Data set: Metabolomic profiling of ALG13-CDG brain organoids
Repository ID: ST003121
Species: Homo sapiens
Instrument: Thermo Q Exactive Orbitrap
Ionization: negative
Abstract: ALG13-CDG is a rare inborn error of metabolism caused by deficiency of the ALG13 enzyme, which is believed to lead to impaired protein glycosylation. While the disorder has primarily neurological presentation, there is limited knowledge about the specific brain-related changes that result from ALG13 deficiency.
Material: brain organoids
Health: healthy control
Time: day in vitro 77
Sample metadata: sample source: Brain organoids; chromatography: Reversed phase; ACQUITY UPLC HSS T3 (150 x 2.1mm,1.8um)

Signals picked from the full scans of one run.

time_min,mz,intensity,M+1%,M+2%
20.50,271.085,4.1e5,-,-
20.51,115.040,7.0e6,6,-
20.51,103.040,5.8e6,-,-
20.51,116.921,4.8e6,-,-
20.51,133.014,1.6e6,-,-
20.51,168.067,8.9e5,-,-
20.51,250.108,4.6e5,-,-
20.52,132.924,4.9e6,-,-
20.52,147.030,1.1e6,-,-
20.52,214.145,1.1e6,14,-
20.53,300.218,4.2e5,-,-
20.54,352.158,2.3e6,14,-
20.57,268.119,4.2e5,-,-
20.60,159.103,1.5e7,-,-
20.61,224.129,1.9e6,-,-
20.61,226.108,4.8e5,-,-
20.61,339.301,4.5e5,-,-
20.62,116.921,4.3e6,-,-
20.63,290.197,5.3e5,-,-
20.64,182.119,9.1e5,-,-
20.65,147.030,9.4e5,-,-
20.67,296.186,6.2e5,24,-
20.72,399.323,1.7e6,-,-
20.72,505.989,4.3e5,-,-
20.78,212.075,1.5e7,-,-
20.78,400.326,4.4e5,-,-
20.82,116.929,1.1e7,-,-
20.83,197.118,5.1e5,-,-
20.84,287.197,5.4e5,-,-
20.85,242.109,4.4e5,-,-
20.87,323.108,4.4e5,-,-
20.89,369.176,9.3e5,13,-
20.90,241.106,4.2e6,-,-
20.90,319.212,3.0e6,16,-
20.90,341.194,5.3e5,-,-
20.91,227.090,4.6e5,-,-
20.91,499.412,7.6e5,-,-
20.92,159.098,4.6e5,-,-
20.93,142.124,4.8e6,-,-
20.93,119.035,4.4e6,-,-
